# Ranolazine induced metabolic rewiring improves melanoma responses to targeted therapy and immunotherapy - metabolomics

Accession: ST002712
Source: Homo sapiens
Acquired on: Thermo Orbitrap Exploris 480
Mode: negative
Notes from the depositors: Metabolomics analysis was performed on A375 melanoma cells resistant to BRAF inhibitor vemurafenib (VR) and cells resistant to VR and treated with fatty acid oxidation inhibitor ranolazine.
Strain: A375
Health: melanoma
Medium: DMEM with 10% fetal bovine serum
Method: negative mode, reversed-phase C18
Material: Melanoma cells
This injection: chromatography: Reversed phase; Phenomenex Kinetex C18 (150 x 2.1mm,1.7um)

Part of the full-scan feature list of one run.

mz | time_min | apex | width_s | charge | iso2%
199.170 | 2.78 | 5.6e4 | 6 | - | -
845.428 | 2.79 | 1.9e5 | 4 | - | -
457.226 | 2.79 | 1.4e5 | 5 | - | -
507.191 | 2.79 | 1.3e5 | 4 | - | -
131.990 | 2.79 | 6.2e4 | 2 | - | -
213.150 | 2.79 | 5.7e4 | 2 | - | -
99.020 | 2.79 | 1.1e5 | 2 | - | -
145.051 | 2.79 | 8.8e4 | 2 | - | -
84.009 | 2.79 | 8.2e4 | 11 | - | -
468.136 | 2.79 | 5.6e4 | 3 | - | -
943.553 | 2.79 | 5.5e4 | 2 | - | -
275.054 | 2.80 | 2.6e5 | 6 | - | -
468.281 | 2.80 | 9.8e4 | 4 | - | -
126.965 | 2.80 | 6.8e4 | 5 | - | -
98.025 | 2.80 | 6.4e4 | 4 | - | -
786.673 | 2.80 | 5.0e4 | 2 | - | -
95.728 | 2.80 | 3.4e5 | 5 | - | -
609.528 | 2.80 | 2.3e5 | 2 | 1 | -
95.840 | 2.80 | 1.4e5 | 5 | - | -
411.348 | 2.80 | 1.3e5 | 2 | - | -
809.518 | 2.80 | 1.2e5 | 8 | - | -
846.431 | 2.80 | 8.5e4 | 4 | - | -
92.949 | 2.80 | 8.4e4 | 4 | - | -
442.266 | 2.80 | 6.7e4 | 5 | - | -
446.241 | 2.80 | 6.3e4 | 2 | - | -
419.152 | 2.81 | 8.7e4 | 3 | - | -
257.103 | 2.81 | 6.7e4 | 7 | - | -
171.048 | 2.81 | 5.6e4 | 3 | - | -
160.937 | 2.81 | 8.8e4 | 7 | - | -
396.278 | 2.81 | 8.7e4 | 5 | - | -
142.020 | 2.81 | 7.7e4 | 5 | - | -
73.030 | 2.81 | 7.6e4 | 6 | - | -
173.082 | 2.81 | 6.7e4 | 7 | - | -
100.004 | 2.81 | 5.0e4 | 2 | - | -
127.001 | 2.82 | 3.5e5 | 8 | - | -
271.119 | 2.82 | 6.2e4 | 2 | - | -
571.513 | 2.82 | 4.0e5 | 2 | 1 | -
242.221 | 2.82 | 3.6e5 | 2 | - | -
394.281 | 2.82 | 2.9e5 | 12 | - | -
838.542 | 2.82 | 1.6e5 | 6 | - | -
337.205 | 2.82 | 7.6e4 | 1 | - | -
118.970 | 2.82 | 6.7e4 | 4 | - | -
185.082 | 2.82 | 5.1e4 | 1 | - | -
128.010 | 2.83 | 5.1e5 | 4 | - | -
415.307 | 2.83 | 2.3e5 | 2 | - | -
391.262 | 2.83 | 1.5e5 | 1 | - | -
239.060 | 2.83 | 1.3e5 | 2 | - | -
401.291 | 2.83 | 1.1e5 | 2 | - | -
393.111 | 2.83 | 5.4e4 | 1 | - | -
395.275 | 2.83 | 3.9e5 | 14 | - | -
355.264 | 2.83 | 7.7e4 | 2 | - | -
231.087 | 2.83 | 6.0e4 | 3 | - | -
92.838 | 2.83 | 2.1e5 | 5 | - | -
454.273 | 2.83 | 7.8e4 | 2 | - | -
118.918 | 2.83 | 7.5e4 | 4 | - | -
403.140 | 2.83 | 6.8e4 | 6 | - | -
65.015 | 2.84 | 4.0e5 | 1 | - | -
157.051 | 2.84 | 3.1e5 | 1 | - | -
171.067 | 2.84 | 1.8e5 | 3 | - | -
159.067 | 2.84 | 1.6e5 | 1 | - | -
185.118 | 2.84 | 7.9e4 | 2 | - | -
655.456 | 2.84 | 7.2e4 | 6 | - | -
405.305 | 2.84 | 6.9e4 | 2 | - | -
93.819 | 2.84 | 1.1e5 | 1 | - | -
613.541 | 2.85 | 6.4e5 | 4 | 1 | -
748.520 | 2.85 | 5.3e5 | 4 | - | -
407.266 | 2.85 | 4.5e5 | 3 | - | -
609.510 | 2.85 | 4.0e5 | 2 | 1 | -
329.249 | 2.85 | 3.7e5 | 1 | - | -
763.512 | 2.85 | 3.2e5 | 1 | - | -
722.513 | 2.85 | 2.8e5 | 4 | 1 | -
611.384 | 2.85 | 2.4e5 | 2 | - | -
91.312 | 2.85 | 2.1e5 | 2 | - | -
791.543 | 2.85 | 1.5e5 | 2 | - | -
687.579 | 2.85 | 1.4e5 | 6 | - | -
97.574 | 2.85 | 1.3e5 | 2 | - | -
633.510 | 2.85 | 1.2e5 | 2 | - | -
487.400 | 2.85 | 1.2e5 | 4 | - | -
726.508 | 2.85 | 1.0e5 | 3 | - | -
84.947 | 2.85 | 1.0e5 | 4 | - | -
85.725 | 2.85 | 9.5e4 | 2 | - | -
172.958 | 2.85 | 5.8e4 | 1 | - | -
557.479 | 2.85 | 5.9e5 | 2 | 1 | -
788.523 | 2.85 | 5.4e5 | 2 | 1 | -
534.354 | 2.85 | 3.0e5 | 4 | - | -
390.277 | 2.85 | 2.9e5 | 4 | - | -
378.284 | 2.85 | 2.5e5 | 2 | - | -
373.279 | 2.85 | 2.4e5 | 3 | - | -
701.503 | 2.85 | 2.3e5 | 2 | 1 | -
846.620 | 2.85 | 2.1e5 | 2 | - | -
97.322 | 2.85 | 1.5e5 | 4 | - | -
135.971 | 2.85 | 1.0e5 | 15 | - | -
186.114 | 2.85 | 8.7e4 | 8 | - | -
271.228 | 2.85 | 8.7e4 | 2 | - | -
556.304 | 2.85 | 8.1e4 | 3 | - | -
73.283 | 2.86 | 3.5e5 | 1 | - | -
627.520 | 2.86 | 3.0e5 | 2 | - | -
803.662 | 2.86 | 2.7e5 | 2 | 1 | -
742.539 | 2.86 | 1.7e5 | 3 | - | -
129.014 | 2.86 | 1.1e5 | 2 | - | -
97.323 | 2.87 | 6.6e5 | 4 | - | -
449.258 | 2.87 | 3.1e5 | 4 | 1 | -
785.670 | 2.87 | 2.4e5 | 4 | 1 | -
433.333 | 2.87 | 1.9e5 | 2 | - | -
93.819 | 2.87 | 1.8e5 | 3 | - | -
73.395 | 2.87 | 1.4e5 | 1 | - | -
168.034 | 2.87 | 1.3e5 | 7 | - | -
762.507 | 2.87 | 7.3e5 | 3 | - | -
585.510 | 2.87 | 6.8e5 | 4 | 1 | -
738.508 | 2.87 | 6.7e5 | 4 | 1 | -
473.385 | 2.87 | 6.0e5 | 4 | 1 | -
688.493 | 2.87 | 5.1e5 | 4 | 1 | -
790.538 | 2.87 | 3.8e5 | 3 | - | -
617.482 | 2.87 | 3.2e5 | 3 | 1 | -
763.609 | 2.87 | 3.0e5 | 2 | - | -
655.534 | 2.87 | 2.5e5 | 3 | 1 | -
712.493 | 2.87 | 2.5e5 | 4 | - | -
845.618 | 2.87 | 2.4e5 | 3 | - | -
611.329 | 2.87 | 2.4e5 | 2 | 1 | -
583.495 | 2.87 | 2.3e5 | 3 | - | -
776.524 | 2.87 | 1.7e5 | 1 | - | -
736.492 | 2.87 | 1.6e5 | 3 | 1 | -
551.362 | 2.87 | 1.6e5 | 4 | - | -
97.574 | 2.87 | 1.6e5 | 2 | - | -
82.946 | 2.87 | 1.4e5 | 4 | - | -
405.286 | 2.87 | 1.2e5 | 2 | - | -
427.200 | 2.87 | 3.0e5 | 5 | - | -
612.386 | 2.87 | 1.3e5 | 5 | - | -
194.049 | 2.88 | 4.2e5 | 6 | - | -
91.312 | 2.88 | 1.6e5 | 2 | - | -
288.072 | 2.88 | 1.5e5 | 7 | - | -
597.368 | 2.88 | 1.1e5 | 5 | - | -
242.176 | 2.88 | 9.7e4 | 3 | - | -
256.997 | 2.88 | 8.7e4 | 7 | - | -
91.811 | 2.88 | 6.8e4 | 4 | - | -
299.044 | 2.88 | 6.3e4 | 5 | - | -
271.119 | 2.88 | 5.9e4 | 5 | - | -
227.402 | 2.88 | 5.2e5 | 4 | - | -
115.040 | 2.88 | 1.9e5 | 16 | - | -
599.526 | 2.88 | 1.7e5 | 2 | - | -
635.526 | 2.88 | 1.3e5 | 1 | - | -
172.958 | 2.88 | 1.2e5 | 3 | - | -
157.087 | 2.88 | 9.6e4 | 10 | - | -
269.212 | 2.88 | 8.1e4 | 3 | - | -
271.228 | 2.89 | 9.9e4 | 3 | - | -
201.113 | 2.89 | 7.3e4 | 4 | - | -
257.139 | 2.89 | 6.9e4 | 6 | - | -
305.249 | 2.89 | 3.8e5 | 3 | 1 | -
95.728 | 2.89 | 3.3e5 | 5 | - | -
810.528 | 2.89 | 2.1e5 | 5 | - | -
884.538 | 2.89 | 1.5e5 | 1 | - | -
451.292 | 2.89 | 1.0e5 | 6 | - | -
368.265 | 2.89 | 1.0e5 | 1 | - | -
239.060 | 2.89 | 7.9e4 | 7 | - | -
701.594 | 2.90 | 4.4e5 | 8 | - | -
445.239 | 2.90 | 3.8e5 | 7 | 1 | -
443.259 | 2.90 | 2.1e5 | 6 | - | -
417.156 | 2.90 | 1.2e5 | 11 | - | -
461.203 | 2.90 | 1.1e5 | 4 | - | -
469.283 | 2.90 | 1.1e5 | 6 | - | -
655.456 | 2.90 | 9.4e4 | 2 | - | -
669.298 | 2.90 | 8.9e4 | 14 | - | -
694.475 | 2.90 | 8.7e4 | 2 | - | -
168.989 | 2.90 | 7.4e4 | 9 | - | -
365.271 | 2.90 | 6.2e4 | 4 | - | -
695.620 | 2.90 | 6.0e4 | 2 | - | -
431.192 | 2.90 | 1.0e5 | 1 | - | -
231.087 | 2.91 | 7.5e4 | 5 | - | -
259.013 | 2.91 | 7.4e4 | 4 | - | -
847.533 | 2.91 | 7.2e4 | 3 | - | -
97.327 | 2.91 | 5.9e4 | 3 | - | -
327.254 | 2.91 | 2.1e5 | 1 | - | -
187.098 | 2.91 | 1.0e5 | 4 | - | -
217.854 | 2.91 | 8.7e4 | 2 | - | -
325.275 | 2.91 | 8.6e4 | 3 | - | -
838.559 | 2.91 | 8.3e4 | 2 | - | -
266.151 | 2.91 | 6.7e4 | 21 | - | -
85.030 | 2.91 | 6.4e4 | 4 | - | -
701.539 | 2.91 | 6.4e4 | 2 | - | -
213.186 | 2.91 | 5.1e4 | 4 | - | -
152.002 | 2.92 | 1.3e5 | 4 | - | -
158.912 | 2.92 | 7.4e4 | 4 | - | -
229.108 | 2.92 | 6.8e4 | 3 | - | -
240.081 | 2.92 | 5.8e4 | 4 | - | -
173.082 | 2.92 | 5.4e4 | 2 | - | -
597.510 | 2.92 | 2.4e5 | 2 | 1 | -
215.092 | 2.92 | 1.5e5 | 4 | - | -
99.020 | 2.92 | 1.1e5 | 2 | - | -
485.348 | 2.92 | 8.0e4 | 2 | - | -
758.498 | 2.92 | 7.0e4 | 3 | - | -
115.051 | 2.92 | 6.4e4 | 2 | - | -
267.233 | 2.92 | 6.2e5 | 2 | 1 | -
571.326 | 2.92 | 1.1e5 | 6 | - | -
597.528 | 2.92 | 9.6e4 | 3 | - | -
99.009 | 2.92 | 7.1e4 | 5 | - | -
536.406 | 2.92 | 6.6e4 | 7 | - | -
116.035 | 2.92 | 6.5e4 | 2 | - | -
478.294 | 2.92 | 5.8e4 | 2 | - | -
126.905 | 2.93 | 7.4e4 | 4 | - | -
78.986 | 2.93 | 6.0e4 | 3 | - | -
259.119 | 2.93 | 5.9e4 | 9 | - | -
196.028 | 2.93 | 1.3e5 | 9 | - | -
366.222 | 2.93 | 6.8e4 | 9 | - | -
391.315 | 2.94 | 6.8e5 | 22 | 1 | -
429.213 | 2.94 | 5.5e5 | 2 | - | -
441.263 | 2.94 | 4.7e5 | 9 | - | -
899.566 | 2.94 | 4.1e5 | 5 | 1 | -
470.261 | 2.94 | 3.0e5 | 7 | - | -
457.226 | 2.94 | 2.1e5 | 4 | - | -
579.357 | 2.94 | 1.4e5 | 4 | - | -
790.553 | 2.94 | 1.4e5 | 4 | - | -
381.337 | 2.94 | 1.3e5 | 3 | 1 | -
309.174 | 2.94 | 1.3e5 | 1 | - | -
99.926 | 2.94 | 1.3e5 | 13 | - | -
455.211 | 2.94 | 1.1e5 | 3 | - | -
393.111 | 2.94 | 9.8e4 | 5 | - | -
269.212 | 2.94 | 9.4e4 | 1 | - | -
313.165 | 2.94 | 9.4e4 | 8 | - | -
102.957 | 2.94 | 8.2e4 | 5 | - | -
647.306 | 2.94 | 6.6e4 | 3 | - | -
731.436 | 2.94 | 6.5e4 | 6 | - | -
93.001 | 2.94 | 6.2e4 | 3 | - | -
397.254 | 2.94 | 2.6e5 | 24 | - | -
154.966 | 2.94 | 1.3e5 | 10 | - | -
405.304 | 2.94 | 7.0e4 | 6 | - | -
200.986 | 2.94 | 6.6e4 | 4 | - | -
833.518 | 2.94 | 6.4e4 | 5 | - | -
512.362 | 2.95 | 5.6e5 | 24 | - | -
401.291 | 2.95 | 3.0e5 | 4 | - | -
132.900 | 2.95 | 1.4e5 | 3 | - | -
329.288 | 2.95 | 1.4e5 | 11 | - | -
797.534 | 2.95 | 1.2e5 | 8 | - | -
403.140 | 2.95 | 7.5e4 | 6 | - | -
405.286 | 2.95 | 6.6e4 | 5 | - | -
143.035 | 2.95 | 6.3e4 | 4 | - | -
597.350 | 2.95 | 5.7e4 | 5 | - | -
159.942 | 2.95 | 5.1e4 | 5 | - | -
75.009 | 2.95 | 1.4e5 | 6 | - | -
135.971 | 2.95 | 1.1e5 | 2 | - | -
424.274 | 2.95 | 7.4e4 | 13 | - | -
161.046 | 2.96 | 1.0e5 | 3 | - | -
454.274 | 2.96 | 8.6e4 | 3 | - | -
129.976 | 2.96 | 6.9e4 | 2 | - | -
381.260 | 2.96 | 6.1e4 | 1 | - | -
137.941 | 2.96 | 6.0e4 | 15 | - | -
129.092 | 2.96 | 5.2e4 | 3 | - | -
155.002 | 2.96 | 3.3e5 | 24 | - | -
377.290 | 2.96 | 2.3e5 | 13 | 1 | -
392.309 | 2.96 | 2.0e5 | 21 | - | -
97.328 | 2.96 | 8.2e4 | 3 | - | -
302.073 | 2.96 | 7.2e4 | 3 | - | -
681.480 | 2.96 | 5.5e4 | 2 | - | -
487.268 | 2.96 | 5.4e4 | 3 | - | -
145.052 | 2.96 | 7.0e5 | 1 | - | -
131.036 | 2.96 | 2.8e5 | 1 | - | -
159.067 | 2.96 | 2.1e5 | 2 | - | -
171.067 | 2.96 | 1.8e5 | 2 | - | -
430.216 | 2.96 | 8.8e4 | 4 | - | -
269.249 | 2.96 | 7.0e4 | 6 | - | -
119.035 | 2.96 | 6.8e4 | 5 | - | -
125.900 | 2.96 | 5.9e4 | 4 | - | -
158.082 | 2.96 | 5.4e4 | 4 | - | -
279.127 | 2.96 | 5.1e4 | 1 | - | -
305.249 | 2.97 | 3.0e5 | 2 | - | -
215.051 | 2.97 | 6.2e4 | 4 | - | -
126.965 | 2.97 | 7.7e4 | 4 | - | -
207.106 | 2.97 | 5.9e4 | 2 | - | -
661.542 | 2.98 | 1.7e5 | 2 | 1 | -
160.937 | 2.98 | 6.0e4 | 4 | - | -
276.054 | 2.98 | 5.8e4 | 18 | - | -
389.237 | 2.98 | 5.7e4 | 4 | - | -
311.296 | 2.99 | 3.0e5 | 5 | 1 | -
661.560 | 2.99 | 1.2e5 | 2 | 1 | -
68.996 | 2.99 | 1.2e5 | 25 | - | -
140.986 | 2.99 | 9.5e4 | 4 | - | -
823.645 | 2.99 | 7.4e4 | 8 | - | -
641.573 | 2.99 | 1.9e5 | 2 | 1 | -
293.179 | 2.99 | 1.1e5 | 10 | - | -
399.252 | 2.99 | 1.1e5 | 17 | - | -
103.004 | 2.99 | 9.9e4 | 3 | - | -
287.994 | 2.99 | 8.7e4 | 5 | - | -
471.264 | 2.99 | 7.5e4 | 5 | - | -
449.258 | 2.99 | 7.3e4 | 3 | - | -
98.025 | 2.99 | 6.4e4 | 13 | - | -
277.184 | 2.99 | 5.6e4 | 6 | - | -
777.528 | 2.99 | 5.2e4 | 3 | - | -
159.067 | 3.00 | 6.9e5 | 1 | - | -
759.518 | 3.00 | 5.5e5 | 3 | - | -
589.336 | 3.00 | 4.2e5 | 3 | - | -
389.275 | 3.00 | 4.1e5 | 2 | 1 | -
173.083 | 3.00 | 2.6e5 | 2 | - | -
185.083 | 3.00 | 2.4e5 | 1 | - | -
389.278 | 3.00 | 2.4e5 | 1 | 1 | -
187.062 | 3.00 | 2.2e5 | 1 | - | -
341.197 | 3.00 | 1.7e5 | 1 | - | -
97.323 | 3.00 | 1.5e5 | 3 | - | -
403.324 | 3.00 | 1.5e5 | 12 | - | -
166.994 | 3.00 | 1.3e5 | 10 | - | -
201.958 | 3.00 | 1.2e5 | 2 | - | -
196.029 | 3.00 | 1.2e5 | 3 | - | -
201.077 | 3.00 | 1.1e5 | 6 | - | -
585.360 | 3.00 | 9.6e4 | 9 | - | -
375.259 | 3.00 | 8.6e4 | 2 | - | -
838.557 | 3.00 | 8.5e4 | 5 | - | -
185.118 | 3.00 | 8.3e4 | 5 | - | -
97.328 | 3.00 | 7.7e4 | 2 | - | -
570.331 | 3.00 | 7.5e4 | 8 | - | -
81.501 | 3.00 | 7.2e4 | 3 | - | -
91.312 | 3.00 | 7.0e4 | 3 | - | -
515.282 | 3.00 | 6.5e4 | 4 | - | -
775.531 | 3.00 | 6.0e4 | 3 | - | -
389.256 | 3.00 | 5.2e4 | 4 | - | -
707.487 | 3.00 | 1.8e5 | 3 | 1 | -
121.029 | 3.00 | 1.6e5 | 4 | - | -
535.403 | 3.00 | 1.4e5 | 5 | - | -
586.514 | 3.00 | 1.3e5 | 3 | - | -
790.552 | 3.00 | 1.2e5 | 2 | - | -
343.267 | 3.00 | 8.5e4 | 12 | - | -
194.906 | 3.00 | 7.8e4 | 10 | - | -
315.145 | 3.00 | 6.9e4 | 3 | - | -
98.619 | 3.00 | 6.5e4 | 6 | - | -
309.174 | 3.00 | 6.0e4 | 4 | - | -
736.493 | 3.00 | 5.9e4 | 2 | - | -
811.533 | 3.00 | 5.6e4 | 2 | - | -
393.269 | 3.00 | 5.4e4 | 6 | - | -
372.294 | 3.00 | 5.2e4 | 2 | - | -
82.954 | 3.00 | 5.1e4 | 4 | - | -
122.976 | 3.01 | 1.3e5 | 15 | - | -
240.077 | 3.01 | 5.7e4 | 11 | - | -
213.077 | 3.01 | 6.1e4 | 8 | - | -
597.368 | 3.01 | 5.9e4 | 7 | - | -
466.311 | 3.01 | 5.3e4 | 2 | - | -
97.328 | 3.01 | 7.4e4 | 5 | - | -
538.388 | 3.01 | 5.7e4 | 12 | - | -
242.221 | 3.01 | 5.2e4 | 2 | - | -
341.270 | 3.02 | 2.4e5 | 2 | - | -
337.312 | 3.02 | 9.2e4 | 4 | - | -
78.919 | 3.02 | 9.2e4 | 16 | - | -
127.001 | 3.02 | 4.4e5 | 24 | - | -
93.001 | 3.03 | 5.1e4 | 5 | - | -
136.991 | 3.04 | 5.5e4 | 7 | - | -
157.052 | 3.04 | 6.7e5 | 1 | - | -
159.067 | 3.04 | 5.3e5 | 1 | - | -
171.067 | 3.04 | 4.3e5 | 2 | - | -
143.036 | 3.04 | 1.2e5 | 1 | - | -
69.009 | 3.04 | 6.4e4 | 2 | - | -
671.466 | 3.04 | 5.1e4 | 6 | - | -
147.030 | 3.04 | 5.0e4 | 2 | - | -
227.401 | 3.05 | 2.9e5 | 3 | - | -
662.373 | 3.05 | 7.7e4 | 5 | - | -
775.550 | 3.05 | 6.3e4 | 5 | - | -
78.986 | 3.05 | 5.6e4 | 5 | - | -
357.280 | 3.06 | 3.6e5 | 2 | 1 | -
179.056 | 3.06 | 8.0e4 | 10 | - | -
73.030 | 3.06 | 7.0e4 | 14 | - | -
136.893 | 3.06 | 6.7e4 | 2 | - | -
207.106 | 3.06 | 6.1e4 | 3 | - | -
659.372 | 3.06 | 6.2e5 | 3 | 1 | 31
686.391 | 3.06 | 3.4e5 | 3 | 1 | 11
669.401 | 3.06 | 2.5e5 | 3 | 1 | -
741.331 | 3.06 | 1.7e5 | 3 | 1 | -
875.566 | 3.06 | 1.4e5 | 7 | 1 | -
681.481 | 3.06 | 6.2e4 | 5 | - | -
491.359 | 3.07 | 1.5e5 | 2 | - | -
467.315 | 3.07 | 1.7e5 | 2 | - | -
134.897 | 3.07 | 5.7e4 | 4 | - | -
469.312 | 3.07 | 5.3e4 | 2 | - | -
599.526 | 3.08 | 3.2e5 | 2 | 1 | -
367.253 | 3.08 | 6.0e4 | 3 | - | -
355.158 | 3.08 | 6.4e4 | 2 | - | -
729.626 | 3.09 | 5.6e5 | 3 | 1 | -
533.455 | 3.09 | 4.6e5 | 2 | 1 | -
301.238 | 3.09 | 3.1e5 | 2 | 1 | -
323.220 | 3.09 | 3.0e5 | 3 | 1 | -
242.176 | 3.09 | 2.2e5 | 3 | - | -
879.636 | 3.09 | 1.4e5 | 3 | 1 | -
121.030 | 3.09 | 1.3e5 | 12 | - | -
807.603 | 3.09 | 1.1e5 | 3 | - | -
65.170 | 3.09 | 8.4e4 | 2 | - | -
65.057 | 3.09 | 7.4e4 | 3 | - | -
562.440 | 3.09 | 6.7e4 | 3 | - | -
313.192 | 3.09 | 3.5e5 | 2 | 1 | 24
65.059 | 3.09 | 3.0e5 | 2 | - | -
495.318 | 3.09 | 2.3e5 | 3 | 1 | -
340.211 | 3.09 | 1.4e5 | 3 | - | -
291.210 | 3.09 | 1.3e5 | 1 | - | -
851.556 | 3.09 | 8.0e4 | 7 | - | -
317.251 | 3.09 | 7.8e4 | 3 | - | -
200.986 | 3.09 | 6.5e4 | 3 | - | -
898.816 | 3.09 | 6.4e4 | 3 | - | -
125.900 | 3.09 | 6.2e4 | 4 | - | -
179.056 | 3.09 | 6.0e4 | 2 | - | -
395.151 | 3.09 | 5.8e4 | 2 | - | -
68.171 | 3.09 | 5.6e4 | 2 | - | -
243.160 | 3.09 | 5.2e4 | 2 | - | -
417.340 | 3.10 | 6.2e5 | 8 | 1 | 6
256.233 | 3.10 | 9.7e4 | 2 | - | -
763.512 | 3.10 | 6.7e4 | 3 | - | -
215.051 | 3.10 | 6.5e4 | 11 | - | -
171.066 | 3.10 | 5.1e4 | 2 | - | -
